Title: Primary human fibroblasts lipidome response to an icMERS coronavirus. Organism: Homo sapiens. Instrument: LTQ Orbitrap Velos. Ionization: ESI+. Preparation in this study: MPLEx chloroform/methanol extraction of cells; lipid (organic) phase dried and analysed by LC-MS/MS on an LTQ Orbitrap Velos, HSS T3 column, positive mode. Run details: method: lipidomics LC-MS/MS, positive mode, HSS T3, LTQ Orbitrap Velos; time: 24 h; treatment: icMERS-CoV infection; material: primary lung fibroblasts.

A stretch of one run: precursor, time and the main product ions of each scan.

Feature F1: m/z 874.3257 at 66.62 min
m/z;rel. int.
184.075;38
492.446;32
493.496;21
689.755;63
813.960;33
814.719;100
815.719;57
831.864;11
855.983;28
857.032;16

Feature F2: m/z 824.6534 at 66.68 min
m/z;rel. int.
184.019;82
641.754;9
683.688;4
764.817;20
765.742;100
781.796;3

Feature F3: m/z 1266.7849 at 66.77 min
m/z;rel. int.
550.184;15
665.950;16
754.720;17
1022.038;14
1065.026;16
1194.474;14
1205.785;16
1206.462;24
1207.154;20
1249.928;100

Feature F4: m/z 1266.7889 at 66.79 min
m/z;rel. int.
638.648;23
639.750;100
640.724;29
642.942;25
667.642;28
668.685;35
1207.307;28
1223.044;35
1248.366;29
1249.405;64

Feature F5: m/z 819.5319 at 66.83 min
m/z;rel. int.
183.963;15
322.070;26
463.487;100
634.665;19
678.759;7
759.598;11
760.649;34
800.911;12
801.881;27
802.536;11

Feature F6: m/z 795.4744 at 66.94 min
m/z;rel. int.
184.004;56
612.803;8
614.812;6
654.735;18
735.665;100
736.729;85
737.950;9
738.786;13
739.728;15
777.930;17

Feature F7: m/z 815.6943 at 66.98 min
m/z;rel. int.
183.981;100
184.978;12
186.049;3
797.050;3
797.770;23

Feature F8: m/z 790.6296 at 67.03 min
m/z;rel. int.
183.977;100
185.000;13
186.008;3
605.627;43
649.746;5
666.746;10
731.674;2
747.739;3
771.882;3
772.893;5

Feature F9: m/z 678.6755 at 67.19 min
m/z;rel. int.
120.987;17
184.073;90
264.269;100
272.825;15
416.277;15
427.009;14
603.308;14
660.702;54
674.140;18
677.032;16

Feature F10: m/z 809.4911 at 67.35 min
m/z;rel. int.
183.965;4
339.990;14
417.484;51
435.455;100
625.669;3
626.741;4
749.599;15
750.644;53
791.098;3
792.385;14

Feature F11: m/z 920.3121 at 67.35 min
m/z;rel. int.
149.045;52
207.033;14
221.085;100
225.043;74
239.095;40
281.052;39
295.103;24
299.062;37
355.071;13
369.122;9

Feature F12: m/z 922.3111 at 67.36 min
m/z;rel. int.
149.045;59
221.085;100
222.085;24
223.081;18
225.043;76
226.044;17
239.095;38
281.051;32
295.103;18
299.062;33

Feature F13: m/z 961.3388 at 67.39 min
m/z;rel. int.
875.774;5
876.835;6
901.878;5
902.918;7
925.885;18
926.994;10
943.132;17
943.990;100
944.969;49
945.999;5

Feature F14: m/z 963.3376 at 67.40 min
m/z;rel. int.
877.896;5
901.089;4
902.652;14
903.785;20
904.873;9
927.894;17
928.999;11
944.984;18
945.961;100
946.913;21

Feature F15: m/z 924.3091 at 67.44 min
m/z;rel. int.
149.045;73
221.085;100
222.085;39
223.081;48
225.043;80
226.044;30
227.039;30
239.095;38
281.051;27
299.062;26

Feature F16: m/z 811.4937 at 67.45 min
m/z;rel. int.
97.101;5
146.982;21
184.074;100
342.006;5
605.549;5
627.527;15
628.533;8
751.608;7
752.506;5
752.608;6

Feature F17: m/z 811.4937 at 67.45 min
m/z;rel. int.
184.019;16
340.014;12
419.516;26
435.489;55
436.503;30
437.469;41
627.707;20
751.633;100
752.678;51
794.630;15

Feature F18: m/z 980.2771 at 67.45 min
m/z;rel. int.
149.045;78
221.085;93
225.043;69
239.095;39
281.051;98
299.062;90
341.018;84
355.070;100
359.029;86
415.037;48

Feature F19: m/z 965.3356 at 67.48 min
m/z;rel. int.
637.577;23
781.815;22
904.722;56
905.841;48
906.933;51
929.901;20
933.873;26
946.833;32
947.993;100
948.780;24

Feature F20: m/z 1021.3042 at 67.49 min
m/z;rel. int.
331.106;17
496.687;65
497.743;40
524.630;29
525.601;100
526.748;42
962.786;63
963.753;33
1003.989;74
1005.130;57

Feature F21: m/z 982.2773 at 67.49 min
m/z;rel. int.
149.045;87
221.085;100
225.043;67
239.095;33
281.051;70
299.062;76
341.018;52
355.070;56
359.029;63
361.027;31

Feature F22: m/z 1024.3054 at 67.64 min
m/z;rel. int.
946.558;12
962.048;15
964.005;30
964.944;48
966.895;17
980.117;14
993.364;11
1005.361;14
1006.111;100
1007.148;33

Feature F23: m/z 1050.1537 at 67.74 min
m/z;rel. int.
268.300;12
269.304;8
296.332;12
297.335;9
506.567;3
507.570;6
508.574;3
524.577;51
525.581;100
526.584;51

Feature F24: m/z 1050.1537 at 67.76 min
m/z;rel. int.
524.836;61
525.725;100
526.662;45

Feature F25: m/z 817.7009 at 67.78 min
m/z;rel. int.
184.046;100
185.027;28
186.061;7
758.835;3
799.791;20

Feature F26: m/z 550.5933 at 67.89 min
m/z;rel. int.
267.269;10
282.316;1
284.296;1
284.332;1
294.316;24
296.332;25
298.311;3
300.327;3
532.582;15
550.588;100

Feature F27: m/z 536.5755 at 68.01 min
m/z;rel. int.
270.338;5
281.095;17
298.788;10
503.219;33
504.298;6
518.609;39
519.362;100
520.343;12

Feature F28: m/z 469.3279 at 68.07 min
m/z;rel. int.
329.248;49
409.318;26
410.378;26
430.373;67
430.974;37
439.293;73
440.067;77
451.446;100
460.324;72
460.977;33

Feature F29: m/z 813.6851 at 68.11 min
m/z;rel. int.
183.986;100
753.669;13
754.695;6
795.773;26

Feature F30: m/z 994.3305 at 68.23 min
m/z;rel. int.
149.045;54
221.084;100
222.085;22
225.043;82
226.043;19
239.095;41
281.051;38
295.103;15
299.062;37
300.062;13
